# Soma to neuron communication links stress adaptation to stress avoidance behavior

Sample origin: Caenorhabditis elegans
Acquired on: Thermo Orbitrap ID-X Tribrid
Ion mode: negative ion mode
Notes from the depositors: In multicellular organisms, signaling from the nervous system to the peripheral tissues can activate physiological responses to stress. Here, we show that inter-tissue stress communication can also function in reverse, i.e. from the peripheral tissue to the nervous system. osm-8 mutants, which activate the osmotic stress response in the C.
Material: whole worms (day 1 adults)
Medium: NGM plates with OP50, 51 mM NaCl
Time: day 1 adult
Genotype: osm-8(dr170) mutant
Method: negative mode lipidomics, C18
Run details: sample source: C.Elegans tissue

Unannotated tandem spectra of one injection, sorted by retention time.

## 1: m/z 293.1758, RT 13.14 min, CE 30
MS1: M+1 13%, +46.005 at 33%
mz,intensity
69.047,35
91.103,32
193.161,100
249.186,76
293.179,84

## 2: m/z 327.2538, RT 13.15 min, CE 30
mz,intensity
59.014,64
87.009,20
118.969,21
327.256,100

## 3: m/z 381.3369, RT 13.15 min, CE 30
mz,intensity
59.014,16
83.060,11
110.118,13
355.092,12
381.335,100

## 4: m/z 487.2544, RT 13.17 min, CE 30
mz,intensity
59.014,100
66.942,32
70.280,32

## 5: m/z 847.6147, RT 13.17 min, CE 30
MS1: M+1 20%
mz,intensity
281.249,95
282.252,100
282.290,5
283.255,57
284.259,12
508.332,5
509.341,6
553.882,4
728.813,5
772.582,7
773.580,31

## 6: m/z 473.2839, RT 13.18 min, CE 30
mz,intensity
59.014,35
87.009,12
242.859,7
473.283,100

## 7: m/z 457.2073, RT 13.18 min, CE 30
mz,intensity
59.014,100
59.287,21
61.488,23
262.551,24

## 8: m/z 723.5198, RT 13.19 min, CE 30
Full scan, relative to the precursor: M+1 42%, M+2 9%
mz,intensity
85.519,89
92.844,84
117.038,83
125.358,86
189.341,99
202.417,81
209.455,97
228.072,100
631.099,98

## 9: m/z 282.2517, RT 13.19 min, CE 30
mz,intensity
60.372,5
91.885,6
123.628,5
127.039,5
162.729,6
282.252,100

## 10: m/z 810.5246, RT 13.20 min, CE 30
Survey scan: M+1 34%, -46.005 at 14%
mz,intensity
267.233,100
281.249,82
407.192,11
646.424,10
728.527,26

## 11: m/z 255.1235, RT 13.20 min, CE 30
mz,intensity
255.123,1
255.162,1
255.197,12
255.232,100
255.260,1

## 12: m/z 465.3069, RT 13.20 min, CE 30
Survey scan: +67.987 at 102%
mz,intensity
59.014,100
134.971,20
141.142,21
430.226,22
